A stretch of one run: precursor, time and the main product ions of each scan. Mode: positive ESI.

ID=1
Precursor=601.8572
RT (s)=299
# mass/charge,INTENSITY
102.067,9.8
133.086,100.0
144.078,65.4
166.091,42.9
177.113,73.5
188.104,20.6
199.094,7.7
210.116,11.6
221.139,26.1
232.128,8.4

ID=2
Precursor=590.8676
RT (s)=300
# mass/charge,INTENSITY
102.068,16.0
124.081,16.6
133.086,100.0
144.077,33.8
155.099,17.3
166.089,14.8
177.113,61.4
188.103,13.2
199.129,7.8
221.140,17.1

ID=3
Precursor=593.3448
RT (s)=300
# mass/charge,INTENSITY
102.068,15.9
124.080,14.2
133.086,100.0
134.090,10.7
144.078,51.0
155.099,16.0
166.090,15.0
177.113,64.4
188.104,16.8
221.138,14.3

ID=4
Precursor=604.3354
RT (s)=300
# mass/charge,INTENSITY
133.086,12.4
144.077,6.6
166.090,4.3
177.112,11.1
188.101,2.1
221.137,2.4
601.326,3.3
601.827,4.5
602.327,2.5
604.336,100.0

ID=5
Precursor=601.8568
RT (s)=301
# mass/charge,INTENSITY
102.068,20.4
124.080,20.4
133.086,100.0
134.089,12.3
144.077,30.4
146.093,18.1
155.098,19.5
166.090,24.0
177.113,75.3
221.137,17.9

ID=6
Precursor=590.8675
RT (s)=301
# mass/charge,INTENSITY
102.067,22.2
124.080,19.4
133.086,100.0
144.076,59.9
146.095,13.6
155.100,14.5
166.091,15.8
175.095,14.9
177.113,79.2
221.139,25.7

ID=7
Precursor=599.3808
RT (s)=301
# mass/charge,INTENSITY
102.068,14.1
124.082,15.0
133.086,100.0
134.089,13.1
144.076,43.0
155.098,13.3
166.089,60.0
177.113,71.3
221.138,38.4
265.166,13.3

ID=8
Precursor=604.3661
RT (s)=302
# mass/charge,INTENSITY
102.067,40.6
124.081,28.7
133.086,100.0
134.090,6.8
146.094,11.9
155.099,22.7
168.108,7.3
175.096,5.1
177.112,42.6
221.138,8.1

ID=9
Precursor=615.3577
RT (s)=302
# mass/charge,INTENSITY
102.068,17.7
124.081,7.7
133.086,100.0
144.077,45.6
155.099,12.9
166.090,25.7
177.113,71.4
178.115,8.0
188.102,12.0
221.138,22.7

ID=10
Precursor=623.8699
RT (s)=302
# mass/charge,INTENSITY
133.087,10.6
144.077,9.2
166.091,5.3
177.113,8.7
477.987,5.2
540.005,12.8
622.029,100.0

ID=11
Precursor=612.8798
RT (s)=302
# mass/charge,INTENSITY
102.068,18.5
124.081,13.8
133.087,100.0
144.077,29.9
146.094,9.1
155.099,14.9
166.090,17.5
177.112,76.1
188.104,11.2
221.138,16.7

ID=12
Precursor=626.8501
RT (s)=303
# mass/charge,INTENSITY
133.086,11.9
144.077,8.5
166.091,8.0
177.112,7.8
188.103,5.4
221.140,3.8
623.842,3.6
624.033,4.9
624.341,3.9
626.850,100.0

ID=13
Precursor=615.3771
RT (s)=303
# mass/charge,INTENSITY
102.071,11.4
133.090,100.0
144.082,48.5
155.104,10.1
166.095,22.5
177.118,62.3
178.121,9.1
188.109,14.2
221.146,20.6
265.173,8.1

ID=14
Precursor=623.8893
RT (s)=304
# mass/charge,INTENSITY
133.091,8.7
177.118,5.8
478.001,5.5
540.023,12.0
558.033,4.3
622.049,100.0

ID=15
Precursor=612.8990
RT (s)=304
# mass/charge,INTENSITY
102.071,20.8
133.090,100.0
144.082,47.7
146.098,10.4
155.103,13.6
166.095,13.4
175.103,11.9
177.118,78.1
188.109,14.4
221.145,22.5

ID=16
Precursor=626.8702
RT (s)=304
# mass/charge,INTENSITY
102.071,30.0
124.085,24.7
133.090,93.4
146.099,12.4
155.104,26.8
166.095,7.2
177.118,50.3
221.145,8.0
624.051,11.6
626.870,100.0

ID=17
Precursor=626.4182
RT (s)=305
# mass/charge,INTENSITY
102.074,34.2
124.089,26.5
133.095,100.0
134.097,6.7
146.103,16.3
155.109,22.1
166.102,6.1
177.123,51.0
221.153,6.0
623.070,21.9

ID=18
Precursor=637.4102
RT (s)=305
# mass/charge,INTENSITY
102.074,9.1
124.088,10.5
133.094,100.0
144.086,49.3
155.108,9.3
166.101,31.5
177.123,74.5
178.128,9.5
188.114,14.1
221.152,27.4

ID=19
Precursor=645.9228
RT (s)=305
# mass/charge,INTENSITY
102.075,8.8
133.094,100.0
134.098,9.9
144.086,68.3
166.100,45.8
177.123,93.3
188.116,45.9
210.130,14.9
221.152,30.4
287.163,8.5

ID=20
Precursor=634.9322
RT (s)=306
# mass/charge,INTENSITY
102.074,18.1
124.088,19.7
133.095,100.0
134.098,9.9
144.086,33.8
146.103,13.2
155.108,14.3
166.101,20.9
177.124,67.1
221.153,27.1

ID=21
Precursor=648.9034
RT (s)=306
# mass/charge,INTENSITY
133.094,12.7
144.086,8.8
166.101,6.0
177.123,9.7
188.115,3.7
221.151,3.2
645.391,4.9
645.892,6.5
646.397,2.9
648.903,100.0

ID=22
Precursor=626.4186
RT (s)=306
# mass/charge,INTENSITY
102.074,39.4
124.088,36.9
131.079,8.1
133.095,100.0
134.099,7.9
146.103,16.2
155.108,22.5
177.124,55.7
623.071,32.8
624.068,11.4

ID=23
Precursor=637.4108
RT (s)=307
# mass/charge,INTENSITY
102.075,15.3
124.089,18.0
133.094,100.0
144.086,46.9
155.110,12.4
166.100,25.8
177.124,66.8
188.116,11.1
221.152,22.5
265.182,9.6

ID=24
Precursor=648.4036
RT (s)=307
# mass/charge,INTENSITY
102.074,18.0
124.090,17.4
133.094,65.2
144.086,10.0
146.103,11.6
155.108,14.7
166.100,7.3
177.123,38.8
221.153,10.8
648.402,100.0

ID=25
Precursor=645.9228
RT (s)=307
# mass/charge,INTENSITY
102.074,26.3
124.089,23.8
133.095,100.0
144.086,16.4
146.103,16.1
155.109,20.7
166.102,11.5
175.109,6.7
177.124,58.6
221.152,12.6

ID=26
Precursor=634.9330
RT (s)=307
# mass/charge,INTENSITY
102.074,19.2
124.088,17.8
133.095,100.0
134.097,14.0
144.086,30.4
155.109,18.9
166.101,29.2
177.123,73.7
188.116,10.4
221.153,20.6

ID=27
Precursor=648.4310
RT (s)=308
# mass/charge,INTENSITY
102.074,30.0
111.080,7.2
117.097,5.8
124.088,25.2
131.078,7.5
133.094,100.0
134.096,6.0
146.103,22.6
155.109,20.7
177.123,50.0

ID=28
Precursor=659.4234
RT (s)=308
# mass/charge,INTENSITY
102.074,10.4
124.089,11.6
133.094,100.0
134.097,10.1
144.086,42.8
155.108,9.5
166.101,25.2
177.123,62.8
188.115,12.0
221.151,21.4

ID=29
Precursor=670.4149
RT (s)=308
# mass/charge,INTENSITY
133.094,7.9
144.086,7.6
166.101,5.6
177.123,6.6
188.115,3.8
221.152,2.9
667.405,4.0
667.907,4.2
668.412,2.9
670.416,100.0

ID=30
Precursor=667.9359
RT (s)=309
# mass/charge,INTENSITY
133.094,100.0
144.086,73.2
166.100,50.2
177.123,77.6
178.127,9.7
188.114,28.2
210.129,17.1
221.151,30.8
232.144,10.5
265.180,12.3

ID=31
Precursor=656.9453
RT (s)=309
# mass/charge,INTENSITY
102.074,16.6
124.088,15.5
131.079,10.0
133.094,100.0
144.086,49.1
155.108,10.2
166.099,22.2
177.123,71.5
188.116,11.4
221.152,16.9

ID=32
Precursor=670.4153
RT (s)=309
# mass/charge,INTENSITY
102.072,12.0
124.087,7.4
133.093,32.0
144.084,10.2
146.101,5.3
155.107,7.8
166.099,5.9
177.121,23.2
221.149,5.5
670.408,100.0

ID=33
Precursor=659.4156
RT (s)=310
# mass/charge,INTENSITY
102.072,15.8
124.087,11.9
133.092,100.0
144.084,52.4
146.101,7.4
155.107,20.2
166.099,34.2
177.121,68.2
188.111,11.8
221.148,21.3

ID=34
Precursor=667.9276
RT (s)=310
# mass/charge,INTENSITY
102.072,36.3
124.087,23.8
133.093,100.0
144.085,12.9
146.101,20.3
155.107,17.2
166.099,7.3
177.121,59.3
199.136,6.6
221.150,10.4

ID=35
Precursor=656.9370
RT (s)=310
# mass/charge,INTENSITY
102.072,17.4
124.086,16.7
133.093,100.0
144.084,37.9
155.106,16.6
166.098,33.3
177.122,96.1
188.114,20.8
199.134,15.5
221.147,19.1

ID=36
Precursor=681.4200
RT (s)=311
# mass/charge,INTENSITY
102.071,15.0
124.085,11.4
133.091,100.0
134.094,9.2
144.082,43.3
155.104,11.3
166.095,26.8
177.119,85.0
188.109,16.0
221.146,22.7

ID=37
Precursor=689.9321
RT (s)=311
# mass/charge,INTENSITY
133.091,100.0
134.094,11.7
144.082,60.0
155.105,10.2
166.096,47.3
177.119,84.4
188.109,23.7
210.124,12.9
221.146,27.6
265.173,11.8

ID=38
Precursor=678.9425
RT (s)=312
# mass/charge,INTENSITY
102.070,17.7
124.085,11.3
133.090,100.0
144.083,37.1
146.099,14.3
155.104,16.0
166.095,24.0
177.119,63.9
188.110,14.8
221.146,28.6

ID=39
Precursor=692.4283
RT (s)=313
# mass/charge,INTENSITY
102.070,32.2
124.084,22.1
133.089,100.0
144.080,10.7
146.098,14.7
155.103,23.8
177.117,51.9
199.130,7.2
221.144,9.0
689.895,7.8

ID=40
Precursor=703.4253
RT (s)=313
# mass/charge,INTENSITY
102.070,12.7
124.084,10.3
133.089,100.0
134.093,10.1
144.081,53.6
155.102,11.6
166.094,39.2
177.117,80.2
188.107,18.9
221.143,27.0

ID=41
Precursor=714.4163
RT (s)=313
# mass/charge,INTENSITY
133.089,10.5
144.080,10.2
166.094,6.5
177.116,7.1
188.108,5.1
221.142,2.3
711.411,5.3
711.909,5.5
712.410,3.6
714.418,100.0

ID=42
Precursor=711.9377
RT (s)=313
# mass/charge,INTENSITY
102.070,9.5
133.089,100.0
144.081,75.2
166.093,62.7
177.116,78.0
188.108,36.5
210.121,20.5
221.144,27.3
232.134,13.8
265.171,14.7

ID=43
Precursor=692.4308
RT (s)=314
# mass/charge,INTENSITY
102.070,38.6
124.084,35.8
133.089,100.0
144.079,11.5
146.096,20.3
155.103,25.2
175.100,9.8
177.116,57.2
199.130,8.9
221.144,10.5

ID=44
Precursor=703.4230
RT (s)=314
# mass/charge,INTENSITY
102.069,19.0
124.083,11.1
133.089,100.0
134.093,9.6
144.080,43.1
155.102,13.7
166.094,35.5
177.116,63.8
188.107,16.6
221.143,21.0

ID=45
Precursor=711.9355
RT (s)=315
# mass/charge,INTENSITY
102.069,14.6
124.083,20.0
133.089,100.0
134.092,13.1
144.080,53.6
155.102,17.6
166.094,36.4
177.116,79.0
188.107,21.4
221.142,27.2

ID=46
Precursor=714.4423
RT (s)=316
# mass/charge,INTENSITY
102.070,27.7
124.083,26.2
133.089,100.0
134.092,8.6
146.096,13.1
155.102,27.3
175.100,8.6
177.116,56.2
199.129,8.5
221.143,13.1

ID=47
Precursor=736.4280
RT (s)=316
# mass/charge,INTENSITY
133.089,13.0
136.079,4.2
144.080,13.5
166.093,9.0
177.116,9.4
188.106,6.3
217.141,4.1
733.419,6.6
733.922,4.1
736.429,100.0

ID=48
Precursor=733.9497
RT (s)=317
# mass/charge,INTENSITY
129.105,21.4
133.089,100.0
136.078,22.1
144.080,57.3
166.092,63.8
177.116,73.3
188.107,35.9
210.120,15.0
217.141,23.7
221.143,28.2

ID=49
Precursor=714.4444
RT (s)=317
# mass/charge,INTENSITY
102.070,31.0
124.083,20.5
129.106,17.2
131.073,9.4
133.089,100.0
146.098,18.1
155.103,25.7
175.100,9.5
177.117,61.0
221.144,9.6

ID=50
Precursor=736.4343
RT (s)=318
# mass/charge,INTENSITY
102.070,10.5
124.084,13.9
133.089,58.4
146.097,9.3
155.102,16.2
166.093,11.4
177.116,34.7
217.142,8.8
221.143,8.9
736.429,100.0

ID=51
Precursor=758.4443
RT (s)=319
# mass/charge,INTENSITY
133.089,21.5
144.081,13.0
166.094,7.8
177.117,15.8
188.107,6.0
210.121,3.0
221.145,5.0
755.439,5.4
755.938,4.2
758.445,100.0

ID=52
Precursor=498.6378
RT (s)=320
# mass/charge,INTENSITY
102.070,48.9
124.084,29.7
133.090,100.0
144.080,21.3
146.099,15.1
177.117,59.0
349.193,12.0
393.221,17.8
437.245,14.8
481.273,13.9

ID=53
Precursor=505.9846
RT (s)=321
# mass/charge,INTENSITY
102.070,52.7
111.075,5.9
124.084,28.8
133.090,100.0
134.093,8.7
146.098,15.2
155.104,10.0
166.095,4.8
177.117,46.5
221.146,8.0

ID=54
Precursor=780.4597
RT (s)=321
# mass/charge,INTENSITY
133.090,11.7
144.081,10.4
166.094,9.0
177.117,11.1
188.108,6.2
210.122,3.3
221.144,4.1
777.451,5.7
777.953,5.9
780.460,100.0

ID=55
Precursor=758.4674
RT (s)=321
# mass/charge,INTENSITY
102.070,25.8
124.085,36.4
133.089,100.0
144.080,13.8
146.098,14.9
155.103,25.2
166.094,13.7
177.117,60.4
199.132,10.9
221.145,12.7

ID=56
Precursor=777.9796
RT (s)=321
# mass/charge,INTENSITY
133.090,100.0
144.081,50.3
166.094,43.6
177.117,87.4
188.107,30.9
199.129,8.8
210.121,19.1
221.144,28.4
232.133,13.1
265.170,8.7

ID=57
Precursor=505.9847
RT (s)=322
# mass/charge,INTENSITY
102.070,53.6
111.075,9.9
124.084,27.8
131.070,6.2
133.089,100.0
146.097,12.8
155.104,15.6
174.077,5.3
177.117,46.8
221.143,8.9

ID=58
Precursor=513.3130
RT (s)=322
# mass/charge,INTENSITY
102.070,35.2
124.083,33.9
133.089,100.0
144.081,19.7
146.098,26.2
155.102,13.2
177.116,52.0
221.144,14.2
393.220,10.6
437.243,14.4

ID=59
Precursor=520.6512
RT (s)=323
# mass/charge,INTENSITY
102.070,40.7
111.075,6.9
124.084,30.6
133.090,100.0
134.092,6.1
144.080,6.3
146.098,14.7
155.103,13.5
177.117,37.9
221.144,5.3

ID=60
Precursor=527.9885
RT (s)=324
# mass/charge,INTENSITY
102.070,41.1
124.084,37.1
133.089,100.0
144.081,40.1
146.098,32.3
155.104,12.9
166.094,14.0
177.117,75.9
221.144,13.5
437.246,12.1

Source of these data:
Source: Homo sapiens
Instrument: maXis
Run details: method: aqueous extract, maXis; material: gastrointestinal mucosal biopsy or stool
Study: Human dataset
Tags: Human, Gastrointestinal tract
